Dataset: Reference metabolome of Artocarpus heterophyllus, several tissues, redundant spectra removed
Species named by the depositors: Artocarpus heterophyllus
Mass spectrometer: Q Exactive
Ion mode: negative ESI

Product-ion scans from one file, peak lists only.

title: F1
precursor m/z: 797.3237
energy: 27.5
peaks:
[59.0125] 52
[71.0125] 33
[121.0284] 93
[147.0439] 31
[149.0234] 556
[164.0470] 456
[175.0029] 31
[179.0706] 52
[190.0265] 72
[205.0500] 84
[223.0607] 1000
[224.0645] 42
[753.3297] 37
END

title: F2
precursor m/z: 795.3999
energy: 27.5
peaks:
[59.0125] 1000
[141.0160] 598
[255.2328] 57
[337.2362] 50
[397.1350] 90
[437.1293] 31
END

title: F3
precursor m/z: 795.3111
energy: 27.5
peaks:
[73.0282] 55
[99.9246] 101
[116.9275] 1000
[117.0182] 94
[117.9275] 45
END

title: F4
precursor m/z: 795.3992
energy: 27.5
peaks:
[59.0125] 1000
[141.0160] 619
[191.0549] 34
[255.2324] 60
[277.2177] 39
[337.2368] 51
[397.1347] 121
[415.1451] 33
[437.1284] 39
END

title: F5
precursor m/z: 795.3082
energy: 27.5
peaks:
[59.0125] 1000
[71.0126] 96
[73.0282] 39
[85.0283] 49
[101.0232] 70
[113.0233] 47
[161.0448] 45
[263.1290] 110
[283.1185] 103
[325.1294] 44
END

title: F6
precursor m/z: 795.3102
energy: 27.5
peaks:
[99.9246] 107
[116.9275] 1000
[116.9713] 73
[117.0182] 50
[117.9275] 44
END

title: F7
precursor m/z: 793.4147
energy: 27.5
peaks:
[59.0124] 146
[71.0125] 131
[96.9587] 111
[171.1013] 179
[199.0964] 141
[201.1126] 161
[207.1012] 67
[225.1129] 173
[235.0819] 99
[253.0923] 79
[277.2170] 1000
[278.2207] 94
[291.1962] 70
[309.1736] 141
END

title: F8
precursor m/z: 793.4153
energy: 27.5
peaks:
[59.0126] 145
[69.8779] 78
[71.0126] 251
[171.1016] 235
[199.0971] 241
[201.1130] 322
[207.1019] 168
[225.1131] 211
[235.0816] 85
[253.0928] 138
[277.2174] 1000
[278.2220] 68
[461.2046] 74
[757.4396] 67
END

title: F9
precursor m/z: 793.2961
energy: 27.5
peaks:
[73.0282] 55
[99.9246] 99
[116.9275] 1000
[117.0182] 96
[117.9276] 36
END

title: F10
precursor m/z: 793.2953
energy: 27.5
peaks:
[73.0282] 76
[99.9246] 104
[116.9275] 1000
[117.0183] 128
[117.9275] 40
END

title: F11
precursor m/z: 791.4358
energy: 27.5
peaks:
[80.9639] 663
[83.0754] 162
[209.1180] 1000
[277.2174] 669
[293.7981] 207
[331.1173] 199
[691.5714] 237
[729.0602] 202
END

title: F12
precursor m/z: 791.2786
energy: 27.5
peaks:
[59.0125] 137
[119.0492] 1000
[150.0316] 68
[151.0389] 49
[204.0787] 148
[205.0860] 64
[217.0863] 81
[219.1021] 854
[339.1599] 599
[340.1630] 54
[387.1461] 55
[403.1383] 67
[483.2035] 83
[543.2239] 215
END

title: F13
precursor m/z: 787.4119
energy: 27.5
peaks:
[59.0126] 267
[71.0126] 669
[169.1226] 1000
[171.1018] 676
[197.1181] 242
[201.1126] 151
[209.1178] 646
[227.1287] 190
[235.0805] 189
[253.0925] 414
[289.1808] 138
[291.1962] 376
[309.2072] 991
[741.4045] 130
END

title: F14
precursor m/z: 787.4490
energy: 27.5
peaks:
[59.0125] 237
[71.0126] 677
[96.9591] 128
[169.1227] 820
[171.1021] 438
[197.1177] 370
[201.1125] 153
[209.1178] 1000
[227.1282] 131
[235.0821] 252
[253.0928] 312
[291.1972] 244
[307.1923] 140
[309.2070] 646
END

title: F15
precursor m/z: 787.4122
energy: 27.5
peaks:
[59.0124] 235
[71.0126] 525
[96.9589] 133
[169.1226] 1000
[171.1018] 637
[197.1177] 220
[201.1127] 137
[209.1178] 554
[235.0821] 248
[253.0927] 277
[289.1805] 161
[291.1965] 344
[307.1917] 135
[309.2073] 886
END

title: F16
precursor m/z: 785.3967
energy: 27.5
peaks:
[59.0125] 408
[71.0126] 378
[85.0281] 93
[87.0076] 74
[89.0232] 293
[101.0231] 208
[113.0234] 108
[125.0238] 83
[179.0559] 114
[359.2605] 77
[387.2542] 216
[397.1347] 149
[405.2644] 461
[785.3962] 1000
END

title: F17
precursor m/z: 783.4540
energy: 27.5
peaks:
[59.0125] 195
[71.0125] 60
[80.9639] 103
[97.0281] 51
[99.0077] 63
[181.1226] 82
[199.1336] 123
[207.1023] 233
[225.1130] 522
[227.1287] 115
[277.2176] 321
[279.2330] 1000
[280.2361] 81
[723.4321] 166
END

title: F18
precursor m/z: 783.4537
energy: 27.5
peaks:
[59.0125] 156
[61.9871] 148
[71.0125] 144
[78.9846] 91
[79.9560] 182
[80.9639] 1000
[94.9796] 241
[152.9855] 92
[164.9853] 177
[209.1177] 895
[225.0069] 307
[227.1285] 145
[253.0920] 98
[277.2171] 715
END

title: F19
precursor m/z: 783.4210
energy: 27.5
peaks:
[71.0126] 96
[78.9846] 80
[79.9561] 172
[80.9640] 937
[94.9797] 236
[106.9798] 53
[122.9748] 54
[134.9749] 83
[148.9907] 74
[152.9855] 78
[164.9855] 146
[225.0072] 280
[277.2167] 63
[783.4202] 1000
END

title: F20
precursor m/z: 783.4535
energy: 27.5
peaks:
[59.0126] 226
[71.0126] 77
[80.9639] 113
[99.0076] 111
[163.1122] 94
[181.1228] 158
[199.1333] 84
[207.1021] 528
[225.1128] 1000
[243.1236] 81
[277.2174] 172
[279.2329] 883
[461.2030] 368
[723.4323] 229
END

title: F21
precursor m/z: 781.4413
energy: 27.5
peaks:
[69.9315] 119
[71.0126] 68
[78.9846] 69
[79.9560] 117
[80.9639] 775
[94.9793] 158
[122.9748] 34
[134.9747] 60
[148.9902] 58
[152.9856] 56
[164.9853] 100
[206.9973] 36
[225.0071] 158
[781.4412] 1000
END

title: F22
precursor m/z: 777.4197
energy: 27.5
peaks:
[59.0125] 72
[71.0125] 59
[96.9587] 74
[201.1126] 393
[209.1177] 661
[227.1276] 149
[235.0815] 102
[253.0922] 167
[277.1892] 86
[277.2175] 1000
[279.2327] 740
[445.2068] 73
[513.3076] 84
[777.4200] 68
END

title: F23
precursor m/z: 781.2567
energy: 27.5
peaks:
[59.0126] 495
[71.0126] 327
[73.0282] 269
[101.0232] 205
[109.0284] 511
[121.0285] 361
[135.0442] 1000
[216.0787] 350
[217.0862] 235
[231.1023] 181
[353.1396] 867
[515.1924] 356
[575.2128] 367
[737.2656] 403
END

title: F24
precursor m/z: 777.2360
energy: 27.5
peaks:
[59.0126] 417
[71.0125] 165
[73.0283] 88
[74.0235] 315
[96.9589] 87
[101.0232] 127
[116.0496] 121
[161.0449] 116
[203.0822] 257
[245.0928] 491
[269.1030] 143
[401.1448] 171
[443.1558] 1000
[444.1594] 110
END

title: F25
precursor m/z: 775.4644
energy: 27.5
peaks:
[96.9589] 1000
END

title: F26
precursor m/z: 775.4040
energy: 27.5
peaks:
[61.9870] 70
[171.1019] 171
[199.0966] 122
[207.1022] 199
[225.1122] 160
[235.0812] 110
[253.0923] 121
[277.2173] 1000
[278.2212] 81
[279.2332] 277
[695.3972] 226
[696.4029] 61
[721.4233] 151
[775.4051] 60
END

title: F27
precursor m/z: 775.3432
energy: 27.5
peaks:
[78.9578] 59
[96.9589] 1000
END

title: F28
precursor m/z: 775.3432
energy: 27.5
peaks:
[78.9578] 75
[79.9561] 33
[96.9590] 1000
END

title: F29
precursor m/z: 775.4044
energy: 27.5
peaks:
[59.0124] 73
[163.1115] 79
[171.1018] 142
[199.0966] 287
[207.1021] 288
[225.1126] 326
[253.0924] 121
[277.2173] 1000
[279.2329] 301
[435.1867] 112
[461.2013] 94
[695.3970] 361
[696.4065] 74
[721.4193] 276
END

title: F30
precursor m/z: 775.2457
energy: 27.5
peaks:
[59.0125] 171
[71.0126] 68
[72.9919] 60
[93.0333] 80
[107.0490] 60
[119.0492] 1000
[189.0915] 884
[190.0949] 55
[203.1072] 384
[309.1499] 79
[507.1837] 78
[525.1977] 231
[627.2433] 145
[645.2551] 120
END

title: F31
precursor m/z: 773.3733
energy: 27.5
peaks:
[59.0125] 304
[61.9870] 69
[71.0126] 82
[73.0282] 55
[96.9588] 198
[101.0231] 77
[116.9276] 57
[135.0445] 59
[209.1178] 1000
[227.1286] 285
[253.0941] 59
[327.2179] 68
[445.2085] 70
[773.3785] 124
END

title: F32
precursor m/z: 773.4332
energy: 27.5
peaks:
[59.0125] 135
[71.0125] 90
[171.1020] 199
[197.1177] 304
[201.1127] 499
[209.1177] 1000
[211.1335] 119
[225.1126] 93
[227.1285] 190
[253.0928] 292
[291.1963] 208
[309.2070] 539
[311.2227] 142
[327.2175] 103
END

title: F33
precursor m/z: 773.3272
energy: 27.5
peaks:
[78.9578] 50
[79.9561] 34
[96.9589] 1000
END

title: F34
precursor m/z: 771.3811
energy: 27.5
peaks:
[59.0124] 36
[150.0678] 310
[163.0757] 153
[164.0828] 57
[179.1071] 179
[341.2327] 40
[343.2119] 47
[477.3250] 40
[504.3085] 41
[505.3154] 35
[522.3211] 53
[523.3274] 168
[727.3910] 1000
[728.3959] 191
END

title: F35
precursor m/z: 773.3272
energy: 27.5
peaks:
[78.9578] 47
[79.9561] 38
[96.9589] 1000
END

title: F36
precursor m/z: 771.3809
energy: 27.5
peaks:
[59.0125] 59
[150.0677] 372
[151.0393] 70
[163.0758] 106
[164.0833] 62
[179.1071] 180
[181.0502] 48
[201.1129] 92
[387.1451] 99
[477.3224] 54
[523.3270] 170
[567.2219] 58
[727.3912] 1000
[728.3950] 198
END

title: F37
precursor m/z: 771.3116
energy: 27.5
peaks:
[99.9246] 98
[116.9275] 1000
[116.9714] 76
[117.0182] 49
[117.9275] 41
END

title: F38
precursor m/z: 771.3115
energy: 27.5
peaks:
[99.9246] 99
[116.9275] 1000
[116.9714] 38
[117.0183] 44
[117.9275] 42
END

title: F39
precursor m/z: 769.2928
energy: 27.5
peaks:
[59.0125] 646
[71.0125] 161
[149.0235] 646
[164.0471] 543
[187.1120] 134
[190.0267] 223
[205.0501] 237
[223.0607] 1000
[223.1334] 191
[501.1609] 275
[519.1725] 225
[545.2234] 393
[563.2372] 202
[769.2904] 555
END

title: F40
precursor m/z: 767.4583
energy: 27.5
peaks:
[59.0125] 153
[71.0127] 38
[80.9640] 77
[183.1386] 54
[211.1334] 1000
[212.1369] 66
[253.0924] 83
[277.2173] 482
[278.2206] 39
[447.2236] 78
END

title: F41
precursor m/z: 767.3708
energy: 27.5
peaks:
[60.9918] 177
[87.0075] 32
[88.0027] 58
[88.9868] 1000
[89.0232] 200
END

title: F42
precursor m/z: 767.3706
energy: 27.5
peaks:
[60.9918] 183
[87.0075] 36
[88.0028] 46
[88.9868] 1000
[89.0232] 233
END

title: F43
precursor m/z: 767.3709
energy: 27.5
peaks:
[59.0125] 374
[71.0125] 324
[75.0076] 106
[89.0232] 223
[101.0233] 203
[165.1276] 129
[209.1177] 459
[211.1329] 114
[223.1335] 522
[247.2068] 124
[291.1969] 508
[309.2070] 1000
[397.1350] 408
[415.1458] 362
END

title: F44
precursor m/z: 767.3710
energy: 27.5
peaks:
[59.0125] 786
[61.9871] 227
[71.0126] 367
[75.0074] 211
[89.0234] 174
[96.9590] 229
[101.0232] 226
[113.0232] 156
[125.0234] 121
[209.1177] 350
[291.1971] 740
[309.2071] 1000
[397.1346] 397
[415.1465] 312
END

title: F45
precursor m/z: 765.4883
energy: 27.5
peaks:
[59.0124] 84
[73.0395] 50
[129.1025] 77
[151.0866] 52
[155.0817] 49
[183.1372] 66
[186.1240] 87
[211.1335] 1000
[212.1372] 51
[281.1989] 50
[299.2083] 54
[447.2251] 97
[721.4619] 815
[722.4630] 124
END

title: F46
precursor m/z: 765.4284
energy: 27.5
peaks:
[59.0125] 72
[183.1384] 60
[211.1334] 1000
[212.1367] 43
[253.0927] 31
[447.2235] 95
END

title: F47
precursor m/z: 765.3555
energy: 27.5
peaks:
[60.9918] 183
[87.0076] 34
[88.0028] 50
[88.9868] 1000
[89.0232] 243
END

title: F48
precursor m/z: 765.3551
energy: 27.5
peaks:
[60.9918] 178
[87.0076] 67
[88.0028] 56
[88.9868] 1000
[89.0232] 379
END

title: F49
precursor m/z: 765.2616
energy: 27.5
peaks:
[59.0125] 175
[71.0127] 104
[91.0540] 106
[109.0283] 294
[121.0285] 367
[135.0442] 1000
[217.0865] 318
[218.0942] 144
[219.1022] 114
[223.0609] 131
[355.1548] 386
[517.2085] 182
[559.2192] 491
[721.2732] 138
END

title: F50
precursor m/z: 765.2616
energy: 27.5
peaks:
[59.0126] 95
[91.0541] 132
[109.0284] 291
[121.0285] 351
[135.0442] 1000
[147.0440] 79
[217.0865] 446
[218.0940] 179
[219.1019] 138
[233.1184] 80
[355.1548] 519
[517.2078] 413
[559.2191] 347
[721.2722] 187
END

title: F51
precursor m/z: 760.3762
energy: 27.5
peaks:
[59.0126] 194
[71.0125] 160
[82.9529] 1000
[83.0239] 367
[84.0078] 914
[84.9500] 462
[85.0031] 93
[89.0231] 149
[101.0232] 119
[113.0235] 71
[119.0339] 63
[277.2173] 425
[397.1345] 456
[415.1453] 193
END

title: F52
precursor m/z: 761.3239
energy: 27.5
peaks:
[134.0363] 315
[137.0232] 58
[149.0600] 133
[178.0263] 259
[191.0553] 35
[193.0499] 1000
[194.0534] 55
[355.1036] 143
END

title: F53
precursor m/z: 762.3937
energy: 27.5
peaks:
[59.0125] 187
[61.9870] 117
[71.0124] 159
[82.9529] 1000
[83.0238] 219
[84.0079] 830
[84.9500] 374
[85.0031] 84
[89.0233] 125
[101.0230] 133
[279.2329] 463
[397.1345] 471
[415.1463] 166
[702.3525] 73
END

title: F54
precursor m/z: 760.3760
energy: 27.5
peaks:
[59.0126] 248
[61.9871] 342
[71.0126] 239
[82.9529] 1000
[83.0238] 403
[84.0079] 938
[84.9500] 415
[89.0232] 179
[101.0233] 175
[113.0232] 76
[171.1017] 76
[277.2171] 496
[397.1356] 494
[415.1452] 207
END

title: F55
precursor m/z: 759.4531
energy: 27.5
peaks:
[59.0124] 103
[71.0126] 1000
[80.9639] 52
[171.1020] 815
[172.1049] 51
[199.0971] 97
[201.1125] 141
[207.1022] 141
[209.1173] 118
[225.1129] 117
[253.0933] 110
[277.2174] 71
[279.2330] 743
[280.2361] 91
END

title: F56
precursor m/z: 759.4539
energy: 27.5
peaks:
[59.0125] 87
[71.0125] 1000
[101.0231] 35
[109.0647] 37
[171.1019] 739
[199.0966] 103
[201.1123] 86
[207.1021] 121
[225.1127] 81
[253.0926] 87
[279.2328] 949
[280.2364] 83
[461.2037] 31
[759.4539] 100
END

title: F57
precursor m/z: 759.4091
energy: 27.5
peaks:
[66.8971] 229
[69.9411] 1000
[69.9452] 382
[94.8950] 276
[152.1322] 260
[225.1111] 395
[279.2333] 558
[302.3426] 248
END

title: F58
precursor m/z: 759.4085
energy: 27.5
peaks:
[59.0125] 211
[71.0125] 1000
[80.9640] 286
[96.9593] 92
[171.1021] 925
[199.0965] 132
[201.1125] 156
[207.1026] 273
[209.1150] 87
[225.1127] 185
[253.0918] 157
[277.2168] 162
[279.2327] 950
[639.4805] 109
END

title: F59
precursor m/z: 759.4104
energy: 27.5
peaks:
[59.0129] 199
[71.0128] 193
[75.0076] 293
[78.9578] 299
[80.9640] 636
[111.8765] 204
[180.1294] 217
[209.1181] 717
[255.2327] 258
[277.2176] 436
[359.1228] 232
[371.1821] 286
[657.3218] 241
[759.4055] 1000
END

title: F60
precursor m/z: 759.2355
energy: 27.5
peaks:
[119.0490] 141
[125.0233] 233
[137.0234] 120
[167.0340] 208
[179.0335] 122
[209.0450] 249
[239.0555] 119
[477.1391] 186
[519.1511] 1000
[520.1529] 137
[549.1622] 616
[550.1651] 107
[579.1713] 229
[639.1887] 157
END

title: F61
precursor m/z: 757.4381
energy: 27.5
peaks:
[59.0125] 109
[88.9867] 66
[89.0232] 49
[169.1227] 1000
[170.1263] 46
[171.1021] 264
[235.0815] 73
[253.0933] 67
[279.2331] 641
[280.2366] 75
[405.2103] 63
[711.4333] 149
[712.4399] 43
[729.4429] 142
END

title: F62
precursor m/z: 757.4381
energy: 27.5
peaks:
[59.0125] 52
[71.0126] 44
[83.0490] 46
[163.1119] 42
[171.1019] 37
[197.1179] 57
[209.1178] 1000
[210.1213] 59
[211.1335] 110
[227.1286] 125
[253.0927] 131
[293.2122] 99
[311.2229] 652
[312.2265] 50
END

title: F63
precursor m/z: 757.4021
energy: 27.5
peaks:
[59.0126] 151
[71.0126] 52
[171.1018] 1000
[185.1175] 38
[209.1177] 141
[210.1207] 43
[227.1287] 47
[235.0821] 41
[245.1904] 43
[253.0928] 111
[289.1808] 273
[295.2276] 36
[307.1912] 228
[311.2232] 46
END

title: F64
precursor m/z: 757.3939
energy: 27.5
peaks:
[59.0123] 221
[78.9577] 337
[207.1014] 366
[222.8470] 210
[225.1126] 831
[277.2177] 1000
[316.9817] 211
[371.1094] 248
[415.4500] 218
[461.2031] 419
[515.6971] 216
[606.0491] 227
[683.2172] 242
[757.3997] 400
END

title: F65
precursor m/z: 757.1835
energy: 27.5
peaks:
[72.9919] 49
[85.0284] 133
[93.0332] 236
[123.0438] 68
[137.0233] 119
[139.0390] 47
[149.0243] 48
[173.0450] 117
[191.0554] 1000
[193.0137] 111
[283.2006] 44
[353.0898] 54
[369.0826] 81
[536.0035] 44
END

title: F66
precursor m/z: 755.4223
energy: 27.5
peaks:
[59.0125] 60
[71.0125] 47
[83.0490] 47
[111.0805] 57
[163.1119] 52
[197.1176] 293
[199.1338] 49
[209.1177] 1000
[210.1213] 55
[211.1334] 75
[227.1284] 164
[253.0925] 154
[291.1967] 141
[309.2070] 427
END

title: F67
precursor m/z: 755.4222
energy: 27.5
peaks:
[59.0124] 139
[71.0126] 57
[169.1226] 1000
[171.1018] 299
[207.1021] 90
[235.0820] 56
[253.0929] 71
[277.2174] 766
[278.2210] 43
[311.2238] 71
[405.2127] 88
[709.4156] 148
[727.4310] 107
[755.4147] 105
END

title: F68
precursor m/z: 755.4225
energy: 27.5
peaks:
[59.0126] 62
[71.0125] 36
[83.0490] 49
[101.0232] 33
[111.0804] 43
[163.1120] 40
[197.1178] 202
[209.1178] 1000
[210.1213] 58
[211.1337] 53
[227.1286] 144
[253.0928] 135
[291.1967] 167
[309.2072] 390
END

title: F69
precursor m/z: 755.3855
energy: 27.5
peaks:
[59.0125] 59
[96.9587] 55
[150.0676] 294
[163.0756] 160
[179.1072] 106
[209.1177] 126
[327.2179] 51
[446.3027] 57
[461.3276] 59
[488.3139] 51
[506.3233] 90
[507.3319] 156
[711.3959] 1000
[712.3997] 206
END

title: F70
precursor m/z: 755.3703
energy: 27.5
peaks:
[59.0125] 134
[71.0125] 89
[73.0283] 36
[89.0231] 42
[96.9589] 93
[99.0076] 87
[113.0232] 38
[149.0448] 32
[191.0556] 49
[203.0555] 61
[357.2640] 63
[375.2750] 1000
[376.2786] 91
END

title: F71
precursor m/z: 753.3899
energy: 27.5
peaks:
[75.0075] 1000
[279.2329] 32
[397.1343] 64
END

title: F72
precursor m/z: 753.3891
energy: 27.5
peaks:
[59.0126] 303
[61.9870] 531
[71.0127] 234
[171.1017] 457
[207.1020] 274
[209.1177] 1000
[225.1130] 302
[227.1284] 238
[253.0925] 187
[289.1817] 272
[295.2283] 621
[307.1921] 205
[397.1355] 260
[415.1449] 190
END

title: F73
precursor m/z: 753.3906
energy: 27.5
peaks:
[72.9919] 39
[75.0075] 1000
[279.2331] 36
[397.1346] 61
END

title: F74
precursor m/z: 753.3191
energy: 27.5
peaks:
[59.0126] 1000
[71.0126] 629
[85.0283] 179
[89.0233] 471
[99.0074] 108
[101.0233] 404
[113.0233] 265
[119.0340] 204
[181.0499] 138
[417.1559] 129
[649.3096] 131
[667.3184] 300
[709.3287] 881
[710.3337] 126
END

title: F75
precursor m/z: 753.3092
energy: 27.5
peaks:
[58.0285] 51
[59.0126] 35
[70.0286] 44
[74.0235] 300
[98.0236] 66
[116.0343] 74
[116.0494] 106
[203.0822] 320
[245.0929] 1000
[246.0962] 56
[289.0714] 36
END

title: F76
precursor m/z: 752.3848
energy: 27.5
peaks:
[59.0125] 111
[61.9871] 340
[71.0126] 102
[101.0233] 58
[125.0961] 159
[209.1167] 54
[230.1545] 241
[284.2025] 81
[328.1915] 55
[382.2387] 89
[418.2607] 72
[454.2962] 66
[472.3067] 64
[752.3859] 1000
END

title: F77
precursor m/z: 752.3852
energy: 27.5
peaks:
[59.0125] 194
[61.9870] 473
[71.0125] 141
[96.9585] 103
[101.0234] 70
[125.0961] 187
[209.1178] 133
[230.1545] 217
[284.2019] 88
[309.2087] 57
[382.2402] 74
[418.2599] 70
[472.3090] 60
[752.3870] 1000
END

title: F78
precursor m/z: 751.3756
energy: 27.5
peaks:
[57.0331] 53
[59.0125] 277
[61.9870] 165
[71.0125] 191
[89.0231] 171
[101.0232] 173
[113.0232] 77
[113.0961] 129
[125.0231] 68
[209.1176] 53
[293.2121] 1000
[294.2154] 88
[397.1349] 616
[415.1461] 291
END

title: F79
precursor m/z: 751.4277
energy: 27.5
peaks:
[59.0125] 65
[71.0126] 50
[101.0233] 49
[111.0807] 58
[195.1385] 114
[197.1178] 342
[205.1228] 108
[223.1336] 1000
[224.1368] 56
[235.0822] 53
[253.0927] 131
[291.1966] 137
[309.2071] 437
[459.2243] 97
END

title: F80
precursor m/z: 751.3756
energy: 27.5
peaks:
[57.0331] 43
[59.0125] 292
[61.9870] 116
[71.0126] 203
[89.0232] 136
[101.0233] 129
[113.0236] 73
[113.0962] 140
[125.0235] 77
[235.0818] 47
[293.2123] 1000
[294.2157] 73
[397.1354] 540
[415.1455] 253
END

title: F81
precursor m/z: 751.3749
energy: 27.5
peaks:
[72.9918] 36
[75.0075] 1000
[397.1349] 50
END

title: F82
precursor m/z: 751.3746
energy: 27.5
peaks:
[72.9918] 36
[75.0075] 1000
[277.2169] 35
[397.1350] 67
END

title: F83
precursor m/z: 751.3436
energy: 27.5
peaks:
[78.9578] 74
[96.9589] 1000
END

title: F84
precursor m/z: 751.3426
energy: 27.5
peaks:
[78.9577] 37
[79.9561] 33
[96.9590] 1000
END

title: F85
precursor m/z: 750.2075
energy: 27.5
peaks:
[59.0125] 132
[100.0393] 138
[119.0492] 305
[178.0174] 178
[205.0864] 213
[209.0637] 365
[217.0869] 164
[223.0426] 90
[237.0588] 886
[249.0596] 102
[357.1166] 766
[561.1804] 1000
[562.1823] 160
[706.2170] 216
END

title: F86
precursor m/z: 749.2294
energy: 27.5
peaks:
[59.0125] 53
[71.0126] 31
[121.0284] 115
[147.0442] 38
[148.0521] 123
[149.0235] 698
[163.0755] 93
[164.0470] 513
[175.0031] 45
[179.0703] 48
[190.0264] 88
[205.0500] 115
[223.0607] 1000
[224.0639] 45
END

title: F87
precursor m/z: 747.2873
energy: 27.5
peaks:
[59.0125] 106
[119.0492] 1000
[176.0833] 43
[179.0706] 40
[204.0787] 133
[205.0861] 61
[217.0864] 74
[219.1022] 774
[220.1058] 40
[339.1599] 484
[340.1632] 43
[483.2030] 66
[525.2121] 34
[543.2236] 115
END

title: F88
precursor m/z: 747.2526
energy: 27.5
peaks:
[59.0125] 1000
[473.1790] 52
[512.1332] 87
[526.1506] 81
[614.2025] 635
[615.2022] 146
[646.1918] 102
[647.1882] 33
[687.2308] 33
[747.2519] 428
END

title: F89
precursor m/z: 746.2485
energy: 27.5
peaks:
[59.0125] 82
[96.9589] 56
[120.0114] 1000
[122.0371] 49
[137.0235] 57
[149.0233] 109
[150.0315] 170
[151.0392] 55
[164.0468] 61
[165.0548] 139
[195.0654] 97
[196.0370] 55
[223.0612] 56
[536.2004] 61
END

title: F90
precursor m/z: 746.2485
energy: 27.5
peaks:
[59.0125] 82
[96.9589] 56
[120.0114] 1000
[122.0371] 49
[137.0235] 57
[149.0233] 109
[150.0315] 170
[151.0392] 55
[164.0468] 61
[165.0548] 139
[195.0654] 97
[196.0370] 55
[223.0612] 56
[536.2004] 61
END

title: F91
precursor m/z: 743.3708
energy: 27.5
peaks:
[60.9918] 172
[88.0028] 50
[88.9868] 1000
[89.0232] 191
END
